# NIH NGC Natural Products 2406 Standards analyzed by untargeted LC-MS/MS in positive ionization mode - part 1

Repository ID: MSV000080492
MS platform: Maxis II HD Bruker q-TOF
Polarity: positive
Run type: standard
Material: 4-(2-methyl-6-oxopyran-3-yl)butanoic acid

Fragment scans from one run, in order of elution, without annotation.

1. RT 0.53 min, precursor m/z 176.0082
Peak,Mass,Abund
1,73.905,3
2,76.996,9
3,78.012,5
4,79.018,5
5,86.003,38
6,86.992,8
7,88.018,4
8,95.009,100
9,96.008,8
10,97.934,2
11,104.009,13
12,106.999,3
13,109.000,6
14,116.005,23
15,120.963,3
16,122.923,2
17,123.141,3
18,125.006,17
19,146.008,5

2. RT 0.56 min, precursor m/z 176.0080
Peak,Mass,Abund
1,72.987,5
2,76.998,5
3,77.986,13
4,86.003,48
5,86.053,5
6,86.993,8
7,87.928,2
8,87.995,5
9,95.009,100
10,95.997,9
11,99.961,5
12,100.982,5
13,104.015,43
14,105.017,6
15,107.003,9
16,109.987,4
17,116.006,23
18,116.994,4
19,125.008,17
20,136.956,3
21,146.007,4

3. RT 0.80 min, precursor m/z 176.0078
Peak,Mass,Abund
1,76.995,3
2,77.987,7
3,79.016,3
4,85.980,4
5,86.002,56
6,86.940,4
7,86.990,11
8,87.991,5
9,95.008,100
10,97.002,5
11,97.993,4
12,100.883,2
13,102.946,3
14,104.015,39
15,116.004,53
16,117.998,3
17,125.012,10
18,129.005,5
19,138.971,2
20,146.007,4

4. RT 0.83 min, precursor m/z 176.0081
Peak,Mass,Abund
1,78.033,4
2,79.869,3
3,86.002,37
4,87.000,16
5,95.007,100
6,97.994,5
7,98.913,7
8,104.015,28
9,107.001,13
10,109.988,10
11,116.005,59
12,116.992,5
13,117.997,5
14,118.928,6
15,125.010,5
16,146.007,11

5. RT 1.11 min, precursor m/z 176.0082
Peak,Mass,Abund
1,72.988,7
2,76.996,7
3,77.985,7
4,79.021,5
5,86.003,65
6,86.122,8
7,95.008,90
8,95.978,6
9,95.999,33
10,96.121,3
11,102.954,5
12,104.015,100
13,106.995,11
14,108.011,10
15,116.005,30
16,125.009,34
17,126.009,8
18,146.008,28

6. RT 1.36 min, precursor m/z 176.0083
Peak,Mass,Abund
1,76.995,18
2,77.986,4
3,78.998,5
4,81.998,6
5,86.003,63
6,86.993,30
7,91.051,4
8,95.009,100
9,96.000,19
10,99.004,4
11,102.954,4
12,104.015,18
13,106.999,5
14,116.004,18
15,116.971,3
16,117.001,3
17,118.952,5
18,125.010,13
19,137.001,5

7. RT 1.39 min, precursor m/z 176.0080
Peak,Mass,Abund
1,76.997,4
2,77.989,5
3,79.020,6
4,86.003,46
5,86.995,12
6,95.009,100
7,96.009,12
8,97.996,5
9,100.939,2
10,102.953,3
11,104.016,36
12,106.998,6
13,116.006,18
14,117.154,3
15,118.002,11

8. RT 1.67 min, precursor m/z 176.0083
Peak,Mass,Abund
1,76.995,20
2,77.987,8
3,78.016,4
4,84.887,1
5,86.004,53
6,86.992,23
7,89.982,6
8,91.113,3
9,95.008,100
10,95.997,5
11,96.014,5
12,102.949,2
13,104.014,33
14,107.000,7
15,113.865,4
16,116.005,40
17,116.097,3
18,116.995,7
19,118.989,4
20,125.011,11
21,146.006,7
22,152.986,3

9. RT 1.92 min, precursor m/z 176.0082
Peak,Mass,Abund
1,76.976,8
2,76.997,20
3,77.988,11
4,86.004,57
5,86.996,8
6,87.929,3
7,92.996,4
8,95.009,100
9,95.985,3
10,96.001,7
11,99.987,2
12,104.014,19
13,106.994,3
14,109.988,3
15,112.996,5
16,113.021,3
17,116.005,13
18,117.999,3
19,120.962,3
20,125.010,10
21,136.995,8
22,137.924,2
23,146.007,21

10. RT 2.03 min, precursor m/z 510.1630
Peak,Mass,Abund
1,81.061,12
2,132.028,8
3,137.062,25
4,149.130,9
5,161.061,7
6,181.115,8
7,183.029,9
8,191.042,8
9,197.033,9
10,197.078,79
11,197.224,11
12,198.078,12
13,201.044,10
14,203.027,7
15,209.045,9
16,213.971,10
17,215.972,7
18,219.054,10
19,229.079,10
20,235.025,30
21,236.010,8
22,253.036,88
23,254.038,13
24,271.048,100
25,272.052,21
26,431.031,12
27,431.102,41
28,432.108,21

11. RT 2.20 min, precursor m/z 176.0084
Peak,Mass,Abund
1,76.997,13
2,78.993,5
3,84.971,2
4,86.003,58
5,86.992,9
6,87.995,5
7,95.009,100
8,95.912,1
9,95.978,4
10,96.000,7
11,97.003,6
12,97.997,3
13,102.955,6
14,103.062,4
15,104.014,47
16,104.094,7
17,104.141,1
18,106.999,4
19,107.989,2
20,116.006,31
21,116.996,7
22,120.962,2
23,123.869,6
24,125.012,8
25,137.003,3
26,146.007,10
27,147.010,4

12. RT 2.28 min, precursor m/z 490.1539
Peak,Mass,Abund
1,118.982,3
2,119.038,2
3,136.061,100
4,137.064,10
5,140.044,2
6,140.107,2
7,159.051,3
8,163.038,3
9,177.051,12
10,178.071,3
11,180.038,16
12,195.066,51
13,196.072,2
14,223.060,49
15,224.050,5
16,230.082,2
17,266.073,2
18,276.124,3
19,306.119,3
20,340.101,9
21,341.134,2
22,358.115,54
23,359.112,4
24,374.995,5
25,392.170,3
26,408.016,2
27,472.132,3
28,490.155,34

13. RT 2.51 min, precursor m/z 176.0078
Peak,Mass,Abund
1,76.995,14
2,77.990,5
3,86.001,17
4,86.872,3
5,86.992,13
6,95.008,100
7,95.997,8
8,103.991,7
9,104.015,30
10,105.015,4
11,105.932,5
12,106.998,22
13,108.992,3
14,116.004,23
15,116.996,4
16,118.968,3
17,125.011,12
18,136.961,3
19,137.001,3
20,145.982,4

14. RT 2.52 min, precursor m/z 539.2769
Peak,Mass,Abund
1,148.113,6
2,150.059,9
3,183.136,9
4,189.055,7
5,227.130,6
6,241.106,4
7,254.128,7
8,263.114,13
9,268.050,8
10,280.129,35
11,281.137,100
12,282.134,13
13,295.154,7
14,301.131,10
15,345.138,6
16,450.172,5
17,520.206,6
18,521.251,15
19,539.271,7

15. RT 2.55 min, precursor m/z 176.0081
Peak,Mass,Abund
1,74.974,3
2,76.997,3
3,77.989,7
4,85.912,2
5,86.003,24
6,86.994,12
7,90.998,4
8,95.009,100
9,95.122,2
10,96.009,7
11,97.001,3
12,99.004,3
13,100.041,3
14,102.123,4
15,104.014,26
16,106.999,6
17,108.002,3
18,108.992,4
19,109.988,4
20,116.005,25
21,117.005,2
22,118.992,3
23,120.970,3
24,121.952,2
25,136.999,3
26,138.979,3
27,146.008,19
28,152.984,3

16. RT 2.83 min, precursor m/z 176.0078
Peak,Mass,Abund
1,77.001,21
2,86.002,43
3,86.993,23
4,90.987,8
5,94.974,4
6,95.009,100
7,96.005,8
8,103.985,6
9,104.013,39
10,107.000,14
11,116.007,42
12,116.135,7
13,125.009,7

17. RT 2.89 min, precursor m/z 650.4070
Peak,Mass,Abund
1,81.072,4
2,85.026,5
3,87.055,3
4,88.037,7
5,109.102,6
6,142.051,3
7,160.060,4
8,338.345,6
9,346.305,5
10,348.317,4
11,350.356,3
12,356.357,5
13,374.356,6
14,388.315,7
15,390.340,13
16,394.332,7
17,406.331,4
18,408.346,8
19,452.338,23
20,453.340,6
21,454.358,7
22,470.349,100
23,471.355,17
24,472.362,7
25,488.363,14
26,489.396,26
27,490.376,25
28,650.409,7

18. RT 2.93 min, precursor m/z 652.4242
Peak,Mass,Abund
1,87.043,16
2,90.059,16
3,97.027,38
4,114.051,13
5,117.089,18
6,123.005,13
7,133.055,12
8,136.036,14
9,145.048,13
10,154.122,14
11,173.045,15
12,197.046,16
13,323.709,18
14,356.355,36
15,364.360,24
16,374.363,77
17,390.337,19
18,435.337,16
19,454.346,29
20,456.385,13
21,471.351,67
22,472.358,16
23,473.370,25
24,489.392,29
25,490.374,100
26,491.368,12
27,616.408,13
28,652.425,92

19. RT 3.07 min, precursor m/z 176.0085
Peak,Mass,Abund
1,76.997,6
2,77.990,5
3,79.024,3
4,82.049,2
5,86.003,33
6,86.996,4
7,87.925,2
8,88.028,3
9,88.980,5
10,92.105,2
11,95.009,100
12,95.067,3
13,95.106,3
14,96.000,9
15,97.001,3
16,98.121,2
17,99.005,3
18,104.014,38
19,106.995,6
20,108.135,2
21,110.015,3
22,116.007,14
23,118.002,3
24,125.008,16
25,137.002,4
26,137.120,3
27,137.929,1
28,146.007,15

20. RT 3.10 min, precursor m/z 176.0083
Peak,Mass,Abund
1,72.989,3
2,76.998,14
3,77.986,22
4,85.965,5
5,86.003,54
6,86.992,24
7,95.009,100
8,95.102,4
9,95.999,9
10,104.014,32
11,105.013,4
12,107.010,5
13,107.991,3
14,109.986,4
15,116.007,23
16,118.992,4
17,124.999,5
18,137.148,4
19,146.010,8

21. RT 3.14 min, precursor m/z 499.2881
Peak,Mass,Abund
1,83.083,10
2,93.071,13
3,105.069,9
4,107.047,9
5,107.085,17
6,109.027,15
7,119.087,10
8,121.098,10
9,125.022,17
10,135.079,14
11,135.114,16
12,145.100,19
13,149.061,28
14,149.093,21
15,149.133,31
16,159.117,29
17,163.074,10
18,163.115,11
19,167.071,16
20,177.129,57
21,187.116,11
22,195.138,25
23,205.122,100
24,223.131,74
25,241.142,18
26,427.242,23
27,445.258,35
28,464.270,10

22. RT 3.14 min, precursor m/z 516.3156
Peak,Mass,Abund
1,91.058,13
2,95.086,25
3,104.139,12
4,117.070,13
5,121.100,19
6,123.078,13
7,125.024,23
8,131.081,12
9,135.041,23
10,135.083,15
11,135.116,23
12,145.101,20
13,147.081,14
14,147.118,13
15,149.058,30
16,149.091,17
17,149.134,23
18,159.116,30
19,161.099,12
20,177.126,40
21,187.109,20
22,195.138,53
23,205.122,100
24,223.133,73
25,241.144,19
26,427.246,24
27,445.257,72
28,463.267,60

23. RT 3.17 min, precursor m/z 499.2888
Peak,Mass,Abund
1,79.057,11
2,93.070,21
3,95.085,13
4,107.052,16
5,119.087,13
6,121.064,14
7,131.085,20
8,133.101,12
9,135.082,20
10,135.116,22
11,137.061,15
12,143.085,11
13,149.059,13
14,149.132,39
15,151.077,11
16,159.116,33
17,177.129,62
18,195.139,37
19,196.140,11
20,205.124,100
21,221.117,12
22,223.132,55
23,241.148,26
24,373.276,12
25,427.250,26
26,428.258,10
27,445.259,33
28,464.280,10

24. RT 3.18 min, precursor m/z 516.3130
Peak,Mass,Abund
1,107.085,18
2,133.100,14
3,135.083,15
4,135.118,21
5,145.102,19
6,147.115,21
7,149.054,16
8,149.097,14
9,149.131,34
10,159.118,38
11,163.112,16
12,177.127,63
13,181.124,18
14,187.112,17
15,195.140,97
16,205.121,67
17,207.139,27
18,213.150,19
19,221.117,62
20,222.122,27
21,223.131,76
22,224.137,13
23,241.143,100
24,242.149,12
25,427.253,20
26,445.260,19
27,462.263,16
28,463.268,24

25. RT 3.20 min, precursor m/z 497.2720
Peak,Mass,Abund
1,91.055,3
2,93.071,2
3,107.048,3
4,107.085,5
5,109.030,9
6,111.083,2
7,117.069,5
8,119.086,5
9,121.064,3
10,125.024,4
11,133.064,5
12,133.101,6
13,135.079,4
14,135.117,4
15,149.058,2
16,149.132,3
17,159.118,2
18,177.126,6
19,179.107,5
20,195.139,6
21,221.118,100
22,222.121,12
23,223.130,2
24,239.126,14
25,240.132,2
26,241.144,3
27,301.144,3
28,461.255,3

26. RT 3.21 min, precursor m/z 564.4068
Peak,Mass,Abund
1,83.084,14
2,95.086,9
3,107.087,11
4,109.108,15
5,111.119,14
6,123.116,7
7,126.087,8
8,156.892,6
9,205.041,6
10,303.314,6
11,320.332,14
12,321.316,11
13,338.134,7
14,338.348,56
15,339.344,49
16,348.329,24
17,349.331,8
18,366.270,8
19,366.338,100
20,367.001,10
21,367.341,55
22,367.778,6
23,384.357,51
24,385.374,10
25,402.364,49
26,403.326,7
27,403.367,11
28,436.177,8

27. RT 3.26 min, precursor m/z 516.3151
Peak,Mass,Abund
1,91.054,7
2,95.081,12
3,97.064,8
4,107.086,11
5,111.080,28
6,119.087,31
7,121.062,8
8,133.100,11
9,135.044,11
10,135.116,10
11,137.097,14
12,149.056,17
13,149.133,23
14,159.117,18
15,177.127,36
16,187.115,10
17,195.138,72
18,196.139,10
19,205.125,10
20,213.151,9
21,221.119,48
22,222.112,10
23,223.131,31
24,239.128,18
25,241.143,100
26,242.154,6
27,435.271,9
28,463.269,40

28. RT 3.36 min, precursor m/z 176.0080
Peak,Mass,Abund
1,76.999,4
2,77.979,3
3,78.989,3
4,86.003,46
5,86.993,20
6,87.928,2
7,93.858,2
8,95.009,100
9,96.000,8
10,98.983,4
11,99.992,6
12,101.024,3
13,104.012,39
14,106.995,6
15,108.993,7
16,116.005,22
17,117.998,4
18,118.946,3
19,118.995,5
20,120.973,2
21,125.009,18
22,126.828,1
23,129.007,2
24,141.041,3
25,146.005,7
26,162.990,2

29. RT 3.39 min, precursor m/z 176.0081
Peak,Mass,Abund
1,72.991,4
2,76.999,11
3,86.003,39
4,86.104,3
5,86.994,4
6,87.993,5
7,95.009,100
8,95.993,4
9,104.015,13
10,107.000,9
11,113.019,2
12,116.006,12
13,117.005,3
14,118.993,3
15,125.011,2
16,137.003,4
17,146.009,2

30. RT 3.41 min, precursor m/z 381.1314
Peak,Mass,Abund
1,93.032,2
2,137.026,4
3,145.025,4
4,150.033,4
5,161.023,7
6,177.072,3
7,189.017,5
8,190.021,5
9,194.069,2
10,195.083,3
11,223.083,3
12,235.068,2
13,251.072,5
14,267.065,14
15,268.067,8
16,279.066,14
17,280.066,5
18,295.063,4
19,296.072,6
20,297.077,15
21,307.062,17
22,308.063,7
23,325.023,3
24,325.071,100
25,325.314,2
26,326.076,10
27,327.071,2
28,381.130,26

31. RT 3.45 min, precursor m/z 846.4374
Peak,Mass,Abund
1,103.038,8
2,107.084,24
3,111.053,4
4,118.082,3
5,119.085,100
6,120.086,7
7,130.057,3
8,133.068,5
9,134.065,2
10,135.079,55
11,147.066,8
12,187.115,4
13,203.103,3
14,222.116,2
15,230.080,2
16,259.151,3
17,281.136,3
18,322.136,3
19,398.257,3
20,415.169,3
21,415.215,60
22,416.227,8
23,419.051,4
24,437.195,2
25,463.199,4
26,587.120,3
27,722.726,3
28,730.250,3

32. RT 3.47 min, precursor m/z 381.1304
Peak,Mass,Abund
1,119.025,2
2,119.052,2
3,121.027,2
4,134.041,2
5,135.048,2
6,141.011,1
7,159.045,2
8,179.032,3
9,189.024,3
10,207.031,2
11,219.048,1
12,225.052,1
13,240.079,4
14,251.064,2
15,254.056,3
16,267.068,6
17,268.072,14
18,269.069,3
19,279.071,3
20,280.073,2
21,283.057,1
22,295.057,2
23,296.064,10
24,297.077,8
25,298.080,2
26,307.063,2
27,325.071,100
28,326.074,18

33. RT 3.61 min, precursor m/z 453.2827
Peak,Mass,Abund
1,79.051,26
2,81.071,21
3,85.065,38
4,91.054,35
5,93.071,38
6,105.069,24
7,107.088,25
8,109.028,24
9,109.100,60
10,119.083,38
11,121.097,20
12,135.046,46
13,135.116,20
14,139.077,17
15,149.134,88
16,159.118,23
17,167.141,34
18,177.125,18
19,179.108,18
20,195.139,33
21,205.123,30
22,213.148,29
23,221.117,100
24,222.129,16
25,223.136,37
26,399.252,43
27,417.259,55
28,418.273,21

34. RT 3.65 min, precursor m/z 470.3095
Peak,Mass,Abund
1,81.067,18
2,93.073,13
3,95.085,38
4,96.086,11
5,97.098,14
6,107.086,20
7,109.028,23
8,109.101,16
9,119.085,41
10,125.010,14
11,125.022,13
12,133.092,11
13,135.077,22
14,135.115,16
15,149.133,52
16,151.071,13
17,177.126,18
18,185.124,11
19,195.135,52
20,205.113,14
21,213.150,28
22,221.116,28
23,223.132,19
24,241.149,14
25,399.250,21
26,417.268,100
27,418.265,29
28,435.276,28

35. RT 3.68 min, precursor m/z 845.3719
Peak,Mass,Abund
1,274.105,2
2,281.136,2
3,300.114,2
4,302.097,2
5,310.212,4
6,328.112,2
7,330.158,6
8,334.129,6
9,337.199,4
10,338.214,3
11,340.157,3
12,356.179,12
13,357.178,2
14,359.166,3
15,372.217,4
16,374.191,2
17,384.173,2
18,386.189,3
19,387.188,2
20,396.223,5
21,400.173,5
22,402.196,2
23,414.217,3
24,416.199,2
25,456.244,4
26,767.396,2
27,785.362,2
28,845.376,100

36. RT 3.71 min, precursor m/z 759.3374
Peak,Mass,Abund
1,71.048,11
2,147.121,15
3,170.113,46
4,171.115,20
5,193.027,11
6,221.027,16
7,228.139,11
8,236.137,11
9,237.127,10
10,240.164,14
11,284.202,20
12,296.199,19
13,298.211,21
14,325.205,12
15,326.209,31
16,328.114,13
17,328.193,15
18,329.091,11
19,356.178,32
20,527.243,12
21,627.339,100
22,628.333,32
23,629.342,23
24,656.332,10
25,715.337,54
26,716.359,30
27,717.348,35
28,759.342,76

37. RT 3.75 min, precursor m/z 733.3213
Peak,Mass,Abund
1,105.979,7
2,172.111,8
3,200.144,27
4,205.196,9
5,221.115,14
6,226.164,8
7,228.172,7
8,230.084,8
9,244.048,10
10,256.144,8
11,256.206,8
12,285.083,9
13,300.207,16
14,312.105,11
15,385.187,9
16,445.195,12
17,471.259,10
18,487.252,8
19,549.358,9
20,557.332,37
21,558.335,11
22,559.337,10
23,586.330,10
24,597.281,9
25,689.259,9
26,689.334,100
27,690.332,26
28,691.362,15

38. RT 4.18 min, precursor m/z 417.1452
Peak,Mass,Abund
1,95.085,15
2,123.120,18
3,147.893,29
4,179.032,13
5,186.069,11
6,196.090,21
7,210.133,12
8,213.092,11
9,244.071,17
10,249.161,13
11,255.056,11
12,259.133,11
13,261.123,21
14,300.089,12
15,301.051,12
16,302.105,13
17,303.062,15
18,310.194,14
19,327.684,12
20,328.156,18
21,328.191,24
22,334.130,13
23,345.164,26
24,366.183,14
25,369.727,17
26,375.147,11
27,383.143,16
28,417.149,100

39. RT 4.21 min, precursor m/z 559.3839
Peak,Mass,Abund
1,91.055,3
2,100.112,2
3,105.069,2
4,120.080,16
5,134.097,3
6,140.142,3
7,146.095,2
8,168.174,32
9,169.179,2
10,182.190,3
11,184.205,7
12,202.161,9
13,203.158,3
14,204.175,82
15,205.180,8
16,215.137,3
17,216.173,2
18,286.253,64
19,287.258,10
20,314.247,2
21,328.222,27
22,329.227,3
23,399.336,12
24,400.340,2
25,427.329,2
26,445.337,3
27,542.358,3
28,559.386,100

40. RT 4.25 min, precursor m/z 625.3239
Peak,Mass,Abund
1,199.067,2
2,210.090,2
3,211.099,1
4,224.106,1
5,238.087,2
6,239.095,2
7,252.100,2
8,253.186,2
9,258.146,8
10,281.176,10
11,282.184,2
12,283.155,2
13,284.167,6
14,297.102,3
15,299.115,1
16,308.165,8
17,309.175,7
18,324.122,3
19,326.171,2
20,339.155,2
21,368.185,100
22,369.189,14
23,370.192,2
24,537.313,15
25,538.318,5
26,583.335,2
27,584.329,2
28,625.326,12

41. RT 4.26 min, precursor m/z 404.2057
Peak,Mass,Abund
1,183.125,7
2,195.117,5
3,201.149,15
4,207.057,7
5,223.111,6
6,232.022,4
7,238.133,4
8,248.043,5
9,259.086,11
10,267.174,24
11,274.110,9
12,287.088,7
13,288.130,7
14,301.105,19
15,305.140,6
16,316.130,5
17,329.162,7
18,330.159,9
19,331.151,16
20,345.163,100
21,346.159,10
22,346.661,5
23,347.152,5
24,360.167,15
25,360.670,6
26,373.166,18
27,383.164,12
28,404.207,18

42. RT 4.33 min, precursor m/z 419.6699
Peak,Mass,Abund
1,233.036,8
2,235.051,8
3,236.067,10
4,246.052,8
5,259.072,8
6,260.066,14
7,261.050,10
8,274.079,15
9,275.088,8
10,302.103,10
11,318.129,9
12,330.153,11
13,330.655,30
14,331.156,100
15,331.653,39
16,332.151,10
17,333.149,9
18,335.171,11
19,335.671,13
20,345.651,19
21,353.658,17
22,354.157,43
23,354.659,20
24,358.171,7
25,374.664,9
26,375.162,15
27,377.162,18
28,398.165,11

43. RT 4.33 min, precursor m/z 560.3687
Peak,Mass,Abund
1,85.031,10
2,100.114,8
3,100.891,7
4,120.079,27
5,131.053,13
6,156.086,8
7,166.164,8
8,168.174,16
9,171.139,8
10,190.079,10
11,203.172,7
12,204.177,100
13,232.047,9
14,248.063,7
15,298.213,13
16,300.118,10
17,329.203,30
18,335.655,8
19,374.708,7
20,375.715,10
21,388.257,9
22,420.263,17
23,422.292,12
24,445.391,9
25,471.737,7
26,472.208,9
27,516.245,9
28,531.248,10

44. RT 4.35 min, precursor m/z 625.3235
Peak,Mass,Abund
1,173.078,3
2,199.058,3
3,210.090,12
4,211.096,4
5,224.067,3
6,224.107,3
7,237.109,3
8,252.172,6
9,266.153,4
10,280.169,4
11,281.177,52
12,282.180,9
13,283.153,7
14,284.164,16
15,285.166,4
16,294.151,3
17,308.159,3
18,309.172,3
19,310.186,3
20,326.180,6
21,368.183,28
22,369.187,8
23,477.213,3
24,493.270,3
25,537.313,100
26,538.317,24
27,583.315,8
28,625.329,48

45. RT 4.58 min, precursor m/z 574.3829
Peak,Mass,Abund
1,85.100,3
2,86.094,3
3,91.057,3
4,103.053,4
5,105.067,4
6,112.111,6
7,120.080,20
8,132.079,4
9,134.092,4
10,140.142,4
11,168.172,27
12,184.203,6
13,196.022,3
14,202.161,14
15,204.174,64
16,205.179,21
17,216.165,4
18,229.183,4
19,252.265,5
20,286.253,60
21,287.256,18
22,288.258,4
23,314.246,3
24,315.243,5
25,343.222,15
26,399.344,15
27,427.339,4
28,574.383,100

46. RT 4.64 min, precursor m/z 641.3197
Peak,Mass,Abund
1,169.090,3
2,171.067,9
3,199.062,7
4,200.068,5
5,212.074,3
6,212.109,5
7,214.085,6
8,216.065,4
9,226.085,5
10,227.095,4
11,242.084,4
12,255.087,3
13,256.097,4
14,268.095,4
15,270.150,9
16,282.150,3
17,283.158,7
18,284.168,12
19,286.136,5
20,287.147,3
21,312.160,20
22,313.164,4
23,435.206,3
24,493.277,4
25,539.290,3
26,599.314,16
27,600.315,8
28,641.323,100

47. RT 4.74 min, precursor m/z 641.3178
Peak,Mass,Abund
1,143.074,3
2,158.058,3
3,171.064,12
4,199.060,7
5,212.074,5
6,212.109,3
7,214.086,7
8,226.085,3
9,227.087,3
10,228.098,3
11,240.062,4
12,242.079,7
13,255.091,4
14,268.091,6
15,270.145,6
16,282.149,3
17,283.156,3
18,284.162,12
19,285.161,6
20,286.144,4
21,287.148,5
22,300.155,3
23,312.161,17
24,313.165,6
25,581.298,3
26,599.317,6
27,600.311,3
28,641.323,100

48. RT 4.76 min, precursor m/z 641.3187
Peak,Mass,Abund
1,85.104,5
2,143.072,9
3,171.065,6
4,172.069,6
5,186.055,10
6,198.090,8
7,199.065,25
8,200.066,6
9,212.073,10
10,214.084,11
11,215.091,5
12,216.066,6
13,226.087,7
14,227.088,7
15,270.148,14
16,282.151,9
17,284.161,11
18,286.147,7
19,287.149,7
20,289.169,5
21,302.181,4
22,311.142,5
23,312.160,31
24,436.214,6
25,493.283,10
26,599.324,16
27,600.318,8
28,641.322,100

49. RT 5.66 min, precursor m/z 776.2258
Peak,Mass,Abund
1,73.046,32
2,91.057,22
3,149.046,19
4,167.056,12
5,223.063,24
6,224.065,7
7,225.042,74
8,226.044,12
9,266.992,7
10,281.054,12
11,283.034,10
12,285.010,69
13,286.011,16
14,297.082,18
15,299.061,81
16,300.062,16
17,341.015,11
18,344.969,8
19,355.070,100
20,356.070,17
21,357.065,8
22,359.027,28
23,361.025,7
24,371.101,80
25,372.102,22
26,429.087,31
27,430.093,9
28,445.122,21

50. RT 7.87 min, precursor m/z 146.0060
Peak,Mass,Abund
1,71.927,9
2,72.936,54
3,86.991,11
4,87.943,9
5,88.915,9
6,89.927,7
7,90.945,42
8,95.008,7
9,95.999,10
10,96.968,6
11,98.931,6
12,98.955,6
13,104.015,13
14,104.928,10
15,105.934,12
16,113.962,9
17,115.971,7
18,116.005,12
19,116.907,65
20,117.969,12
21,118.925,6
22,122.991,10
23,126.977,9
24,130.961,7
25,132.924,4
26,132.951,4
27,134.917,100
28,136.936,18

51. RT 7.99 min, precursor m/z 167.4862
Peak,Mass,Abund
1,84.955,22
2,86.954,17
3,87.017,27
4,92.115,13
5,93.991,25
6,99.982,21
7,100.000,49
8,101.000,37
9,101.997,100
10,103.000,37
11,107.897,10
12,108.016,47
13,109.006,45
14,111.000,67
15,118.999,32
16,120.956,15
17,121.951,29
18,128.929,13
19,131.007,19
20,133.989,53
21,134.918,11
22,138.016,26
23,153.955,14
24,155.935,20

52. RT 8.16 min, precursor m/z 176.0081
Peak,Mass,Abund
1,72.985,2
2,76.998,6
3,78.991,5
4,79.885,2
5,86.005,57
6,86.055,5
7,86.985,5
8,95.009,100
9,95.998,10
10,96.994,2
11,99.002,2
12,100.980,3
13,102.951,1
14,104.014,37
15,107.027,3
16,107.990,2
17,108.994,5
18,109.030,2
19,109.987,3
20,116.006,30
21,119.921,2
22,125.011,7
23,135.939,1
24,138.976,2
25,146.002,3

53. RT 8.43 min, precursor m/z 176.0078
Peak,Mass,Abund
1,76.996,21
2,77.989,7
3,78.012,4
4,85.985,5
5,86.002,39
6,86.996,19
7,94.984,6
8,95.008,100
9,96.007,10
10,97.002,8
11,100.980,4
12,104.013,54
13,105.018,10
14,106.996,6
15,107.111,4
16,116.006,17
17,117.005,5
18,117.995,5
19,125.005,2
20,136.961,3
21,146.009,5

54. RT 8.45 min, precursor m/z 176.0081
Peak,Mass,Abund
1,76.991,3
2,77.987,8
3,86.002,48
4,86.051,2
5,86.994,13
6,87.931,2
7,92.007,3
8,94.984,1
9,95.009,100
10,95.995,6
11,96.995,3
12,98.082,2
13,102.942,3
14,104.015,42
15,105.012,2
16,106.999,3
17,109.989,3
18,116.005,7
19,116.996,2
20,125.010,7
21,130.021,3
22,146.005,3
